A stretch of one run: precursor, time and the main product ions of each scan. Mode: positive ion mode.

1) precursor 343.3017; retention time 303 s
m [4-15%]	85.103, 107.066, 113.138, 142.933, 164.080, 182.165, 185.089, 221.090, 241.235, 269.146, 291.227, 295.118, 303.160, 313.098, 325.202, 341.155
s [15-50%]	163.071
vs [>50%]	240.228

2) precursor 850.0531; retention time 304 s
w [<4%]	299.159
m [4-15%]	167.935, 236.959, 248.923, 249.891, 299.919, 319.928, 431.938, 439.265, 451.952, 471.952, 543.959, 563.961, 810.013
s [15-50%]	675.971, 809.004, 850.054
vs [>50%]	808.003

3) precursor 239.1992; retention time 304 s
vs [>50%]	169.101, 179.224, 191.136

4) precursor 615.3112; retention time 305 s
w [<4%]	181.123, 207.104, 221.103, 227.154, 249.152, 297.088, 305.217, 319.108, 320.163
m [4-15%]	319.151, 341.139
s [15-50%]	240.202
vs [>50%]	239.195

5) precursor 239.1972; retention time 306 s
m [4-15%]	221.123, 222.118
s [15-50%]	105.028, 139.112, 163.073, 163.148, 221.143, 221.196
vs [>50%]	239.201

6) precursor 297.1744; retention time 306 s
m [4-15%]	95.075, 99.059, 125.089, 142.993, 155.189, 164.113, 179.035, 195.124, 219.111, 232.217, 239.225, 257.236, 277.210, 279.228
s [15-50%]	99.118, 109.054, 113.134
vs [>50%]	85.102

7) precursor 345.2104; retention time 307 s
m [4-15%]	97.099, 105.040, 183.182, 197.134, 225.124, 301.246
s [15-50%]	111.115, 163.072, 164.080, 179.072, 193.088, 235.132, 241.233, 249.150, 305.215, 327.204, 327.257
vs [>50%]	240.236

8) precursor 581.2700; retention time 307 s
m [4-15%]	175.144, 177.107, 256.202, 293.219, 300.147, 343.099, 423.138, 455.276, 470.217, 502.305, 502.365, 579.316
s [15-50%]	402.278, 402.319, 484.295, 501.298
vs [>50%]	401.284, 483.286

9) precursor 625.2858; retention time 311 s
m [4-15%]	210.165, 220.134, 229.955, 267.948, 447.310, 529.333, 545.327, 622.351, 623.304
s [15-50%]	227.923, 287.952, 446.321, 528.329, 623.023
vs [>50%]	445.312, 527.309, 622.033, 625.282

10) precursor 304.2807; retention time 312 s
s [15-50%]	91.054, 95.077, 117.052, 155.183, 161.096, 163.092, 163.140, 189.165, 225.193, 238.258, 269.259, 271.182, 287.288
vs [>50%]	162.084, 268.252, 286.265, 286.283, 287.270

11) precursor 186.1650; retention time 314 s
m [4-15%]	100.075, 114.115, 155.125, 168.122, 182.132
s [15-50%]	97.066, 114.087, 126.086, 130.113, 142.120, 144.078, 156.139, 165.118, 170.137, 170.155, 182.155, 184.171
vs [>50%]	128.110

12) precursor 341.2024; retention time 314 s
m [4-15%]	89.063, 108.930, 178.028, 186.997, 187.039, 199.177, 199.205, 217.105, 235.088, 240.259, 261.228, 261.266, 318.174, 327.176
s [15-50%]	163.082, 187.022, 240.222
vs [>50%]	107.071

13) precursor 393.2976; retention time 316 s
s [15-50%]	85.099, 239.130, 249.126, 290.246, 336.310, 391.222
vs [>50%]	96.085, 126.051, 150.014, 229.117, 268.267, 292.254, 335.298, 336.283, 337.311, 355.301

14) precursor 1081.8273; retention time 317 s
m [4-15%]	372.331, 743.661
s [15-50%]	269.269, 741.650, 742.652
vs [>50%]	268.264, 371.329

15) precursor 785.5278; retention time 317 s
m [4-15%]	169.101, 227.157, 242.185, 294.212, 295.180, 368.173, 436.140, 473.236, 509.253, 529.241, 707.396
s [15-50%]	111.085, 133.087, 269.272, 327.287, 372.333
vs [>50%]	268.269, 371.334

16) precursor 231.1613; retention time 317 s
w [<4%]	218.147
m [4-15%]	93.066, 97.099, 126.089, 135.077, 139.071, 153.087, 171.103, 181.117, 185.131, 199.133, 204.127, 205.137, 213.180
s [15-50%]	125.094, 231.163
vs [>50%]	203.129, 217.141

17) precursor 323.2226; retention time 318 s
s [15-50%]	85.098, 125.133, 133.066, 133.093, 151.075, 166.091, 167.063, 175.081, 176.069, 181.060, 191.151, 193.087, 233.052, 263.091, 274.132, 289.177, 321.141
vs [>50%]	179.068

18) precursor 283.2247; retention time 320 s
m [4-15%]	159.116, 181.083, 207.136, 243.244
s [15-50%]	142.129, 167.104, 233.172, 253.131, 265.156
vs [>50%]	283.227

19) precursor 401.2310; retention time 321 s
s [15-50%]	103.043, 108.872, 143.088, 187.029, 193.128, 257.154, 262.245, 305.265, 319.285, 342.207, 347.185, 364.248, 379.192, 397.182, 399.218
vs [>50%]	107.069, 261.248, 341.196

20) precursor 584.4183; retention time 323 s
m [4-15%]	83.047, 125.103, 129.053, 151.074, 177.128, 189.158, 193.085, 245.227, 246.231, 261.206, 262.247, 307.258, 328.258, 547.350, 551.316, 569.339
s [15-50%]	227.194
vs [>50%]	244.228

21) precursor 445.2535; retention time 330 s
w [<4%]	125.094, 157.099, 221.143, 224.998, 231.061, 369.163, 374.161
m [4-15%]	89.059, 133.081, 133.107, 151.095, 185.085, 195.107, 349.302, 352.159, 385.231
s [15-50%]	306.271
vs [>50%]	305.268

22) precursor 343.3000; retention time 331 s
m [4-15%]	164.079, 203.179, 233.130, 241.239, 266.278, 276.267, 309.281, 310.276, 327.184, 327.308, 341.234
s [15-50%]	163.074, 278.281, 288.269, 306.279, 326.305
vs [>50%]	240.228, 308.296

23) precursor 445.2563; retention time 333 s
w [<4%]	124.992, 169.080, 207.132, 231.061, 243.235, 307.277, 350.303, 363.307, 364.325, 366.314, 385.228
m [4-15%]	89.060, 133.088, 151.095, 195.121
s [15-50%]	306.272, 349.292
vs [>50%]	305.268

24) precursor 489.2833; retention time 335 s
w [<4%]	133.083, 147.080, 199.204, 222.983, 240.158, 275.080, 350.216, 351.295, 394.322, 429.239
m [4-15%]	177.121, 239.151, 393.323, 410.349, 487.321
s [15-50%]	195.122, 350.300
vs [>50%]	349.293

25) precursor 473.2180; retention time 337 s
w [<4%]	95.083, 124.089, 133.086, 173.129, 221.152, 241.160, 353.267, 370.269, 391.224, 395.323, 429.156, 467.200
m [4-15%]	142.941, 394.326, 471.351
s [15-50%]	239.149, 393.317
vs [>50%]	473.214

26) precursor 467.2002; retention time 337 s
m [4-15%]	127.076, 177.119, 211.131, 229.146, 230.146, 248.171, 273.186, 317.202, 361.230, 362.238, 371.272, 385.294, 389.238, 405.257
s [15-50%]	247.157, 388.260
vs [>50%]	387.257, 467.203

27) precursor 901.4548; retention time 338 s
w [<4%]	451.234, 452.240, 823.506
m [4-15%]	373.281, 474.215, 821.506, 822.505
s [15-50%]	372.278, 473.214
vs [>50%]	371.276

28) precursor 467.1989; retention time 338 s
m [4-15%]	109.103, 133.087, 165.092, 211.095, 211.135, 226.066, 247.168, 263.147, 279.195, 361.162, 370.242, 379.165, 385.286, 386.296, 389.256, 447.281
vs [>50%]	387.248, 467.200

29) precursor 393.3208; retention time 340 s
m [4-15%]	100.120, 110.067, 111.073, 134.088, 155.179, 156.078, 177.111, 199.164, 199.206, 240.147, 243.235, 244.226, 305.277, 349.316
s [15-50%]	133.084, 151.093, 239.147
vs [>50%]	393.316

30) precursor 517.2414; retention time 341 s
w [<4%]	284.170, 349.310, 398.286, 439.306
m [4-15%]	89.055, 117.088, 133.089, 177.113, 184.072, 221.136, 243.229, 287.252, 438.298, 455.343
s [15-50%]	283.171, 438.348
vs [>50%]	437.345, 517.238

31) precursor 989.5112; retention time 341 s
w [<4%]	495.260, 518.246, 910.566
m [4-15%]	417.313, 517.237, 909.561
s [15-50%]	416.307
vs [>50%]	415.303

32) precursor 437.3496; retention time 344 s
m [4-15%]	127.076, 155.188, 179.120, 195.126, 199.210, 239.156, 244.243, 313.188, 379.315, 379.355, 395.078
s [15-50%]	89.059, 177.111, 243.232, 283.176, 287.256
vs [>50%]	133.088, 437.351

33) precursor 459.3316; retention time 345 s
w [<4%]	239.164, 274.198, 359.286, 363.315, 407.285, 411.162, 421.359
m [4-15%]	79.050, 151.099, 167.113, 174.945, 177.119, 201.151, 217.139, 272.243, 293.223, 321.193
vs [>50%]	459.338

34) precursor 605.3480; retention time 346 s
w [<4%]	97.103, 155.173, 239.148, 265.160, 283.185, 437.387, 528.416
m [4-15%]	89.059, 177.114, 221.135, 243.239, 287.259, 327.191, 371.228, 527.401
s [15-50%]	133.086, 526.394
vs [>50%]	525.396

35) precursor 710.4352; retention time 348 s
m [4-15%]	89.057, 133.083, 155.179, 199.209, 221.124, 359.182, 360.198, 381.173, 416.267, 460.287, 569.430, 613.456, 614.460, 635.435
s [15-50%]	177.117, 631.495, 632.487
vs [>50%]	630.475

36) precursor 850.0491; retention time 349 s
w [<4%]	225.934, 227.924, 337.943, 451.954, 543.959, 544.004, 655.961, 695.978, 770.525
m [4-15%]	296.298, 563.966, 675.977, 769.519, 808.995
s [15-50%]	768.520, 807.999, 850.049
vs [>50%]	767.512

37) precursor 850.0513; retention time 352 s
m [4-15%]	175.994, 231.967, 299.934, 319.937, 389.949, 431.951, 451.955, 523.938, 543.956, 563.966, 655.981, 770.544
s [15-50%]	675.984, 767.511, 768.508, 809.005, 850.047
vs [>50%]	808.002

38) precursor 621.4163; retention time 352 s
m [4-15%]	155.104, 169.074, 176.081, 246.919, 254.927, 263.149, 277.176, 287.944, 290.931, 311.233, 332.935, 373.959, 455.996, 539.985, 540.015, 558.030
s [15-50%]	331.951
vs [>50%]	621.421

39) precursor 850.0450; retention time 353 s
w [<4%]	228.905, 250.904, 277.220, 299.929, 339.943, 388.991, 431.949, 563.980, 583.975, 678.946
m [4-15%]	319.932, 523.953, 655.963, 675.988, 696.000, 808.999
s [15-50%]	850.048
vs [>50%]	808.000

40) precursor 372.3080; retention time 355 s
m [4-15%]	106.962, 134.106, 164.115, 173.134, 201.147, 223.126, 225.147, 241.145, 243.214, 256.236, 274.155, 353.258, 356.274
s [15-50%]	122.079, 269.271, 369.167
vs [>50%]	104.072, 268.266

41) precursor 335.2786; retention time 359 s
w [<4%]	206.121
m [4-15%]	191.108, 319.221, 333.241
s [15-50%]	107.066, 133.082, 186.190, 195.124, 203.107, 316.224, 332.915
vs [>50%]	335.282

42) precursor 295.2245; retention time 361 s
m [4-15%]	149.093, 152.107, 175.824, 238.208, 277.181, 279.216
s [15-50%]	95.084, 121.099, 135.077, 147.109, 171.122, 183.096, 215.184, 235.172, 235.205, 255.229, 275.163
vs [>50%]	295.223

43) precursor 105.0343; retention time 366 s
s [15-50%]	96.047
vs [>50%]	105.032

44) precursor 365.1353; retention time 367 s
w [<4%]	114.134, 120.060, 204.181, 243.080, 244.094, 245.239, 284.259, 307.178, 317.220, 319.166, 329.294, 363.236
vs [>50%]	365.132

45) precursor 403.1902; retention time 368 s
w [<4%]	99.111, 117.091, 201.118, 273.129, 343.153
m [4-15%]	105.032, 164.083, 281.238
vs [>50%]	163.073

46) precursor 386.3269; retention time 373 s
m [4-15%]	86.059, 89.076, 93.069, 97.103, 138.127, 230.196, 237.184, 256.260, 293.203, 329.195, 343.141, 384.281
s [15-50%]	281.244, 283.258, 384.190, 384.308
vs [>50%]	104.069, 386.321

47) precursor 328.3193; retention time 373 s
s [15-50%]	109.097, 111.087, 117.049, 135.108, 149.061, 195.138, 207.197, 235.203, 249.183, 269.173, 269.258, 280.301, 287.206, 292.294, 300.098, 311.307, 312.312
vs [>50%]	310.325

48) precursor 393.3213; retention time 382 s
s [15-50%]	94.072, 117.093, 142.939, 175.144, 177.116, 226.066, 239.194, 244.232, 277.223, 280.165, 296.290, 356.198, 359.939, 377.276
vs [>50%]	89.058, 133.082, 227.200, 353.176

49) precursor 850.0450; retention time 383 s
w [<4%]	182.023, 236.962, 245.930, 248.918, 297.937, 360.938, 429.400, 431.951, 655.980, 676.992, 809.998
m [4-15%]	359.948, 543.966, 563.965, 675.976, 809.001
s [15-50%]	850.056
vs [>50%]	808.001

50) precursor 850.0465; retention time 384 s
w [<4%]	228.911, 236.958, 265.966, 319.934, 324.930, 359.953, 449.379, 471.953, 807.768
m [4-15%]	95.084, 227.923, 407.248, 427.393, 523.954
s [15-50%]	675.979, 809.002, 850.049
vs [>50%]	807.996

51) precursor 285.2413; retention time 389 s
w [<4%]	239.198
m [4-15%]	113.131, 165.159, 171.171, 181.153, 196.172, 200.172, 219.142, 221.220, 236.195, 242.284, 267.153, 267.229, 268.245, 283.261
s [15-50%]	231.207, 265.253
vs [>50%]	285.245

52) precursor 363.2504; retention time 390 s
w [<4%]	169.188, 257.247, 283.251, 284.271, 301.268, 323.259
m [4-15%]	89.057, 97.102, 115.069, 133.088, 157.113, 173.115, 190.957, 321.235, 361.199, 361.256
vs [>50%]	363.248

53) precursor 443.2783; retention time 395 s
m [4-15%]	91.053, 97.097, 109.061, 123.080, 151.093, 183.206, 185.143, 191.176, 209.192, 303.251, 345.833, 347.316, 423.351
s [15-50%]	304.288, 383.247
vs [>50%]	107.069, 187.027, 303.289

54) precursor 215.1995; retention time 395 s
w [<4%]	97.881
m [4-15%]	83.084, 93.067, 101.055, 102.063, 159.141, 173.132, 177.168
vs [>50%]	215.198

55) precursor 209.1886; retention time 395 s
m [4-15%]	83.080, 91.056, 95.047, 97.063, 99.080, 109.094, 111.114, 135.076, 135.116, 151.146, 163.154, 192.063
s [15-50%]	191.181
vs [>50%]	209.187

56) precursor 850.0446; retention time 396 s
w [<4%]	87.042, 359.934, 465.234, 583.979, 752.529
m [4-15%]	299.926, 319.934, 325.269, 369.309, 523.958, 675.972, 676.963, 751.519, 767.512, 809.001
s [15-50%]	471.236, 850.045
vs [>50%]	807.998

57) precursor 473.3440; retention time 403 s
w [<4%]	97.102, 99.118, 107.067, 133.084, 177.113, 196.130, 197.126, 285.282, 347.246, 391.271, 392.342, 393.350, 394.338, 471.334
m [4-15%]	195.121, 471.236
s [15-50%]	391.339
vs [>50%]	473.344

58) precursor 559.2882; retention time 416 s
w [<4%]	89.057, 133.083, 135.100, 195.125, 265.108, 284.177, 330.312, 439.355, 440.348, 455.341, 479.329
m [4-15%]	177.109, 283.173, 285.278, 480.399, 481.402
s [15-50%]	479.394
vs [>50%]	559.288

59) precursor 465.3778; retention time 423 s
m [4-15%]	85.098, 178.111, 225.059, 271.271, 272.264, 281.048, 284.176, 297.077, 299.057, 300.074, 463.256
s [15-50%]	89.058, 133.088, 177.111, 383.312, 384.312
vs [>50%]	283.171, 465.375

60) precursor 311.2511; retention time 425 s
w [<4%]	91.051, 121.064, 135.077, 163.148, 203.123, 227.238, 233.218, 245.237, 250.220, 259.169, 260.202, 269.227, 279.219, 295.225
m [4-15%]	189.118, 277.208, 278.217
vs [>50%]	311.251

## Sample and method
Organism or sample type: Homo sapiens
MS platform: maXis
Preparation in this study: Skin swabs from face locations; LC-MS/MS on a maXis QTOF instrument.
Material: facial skin swab
Time: day 1, 0 hours after first use
Treatment: Colgate facial cleanser
Study: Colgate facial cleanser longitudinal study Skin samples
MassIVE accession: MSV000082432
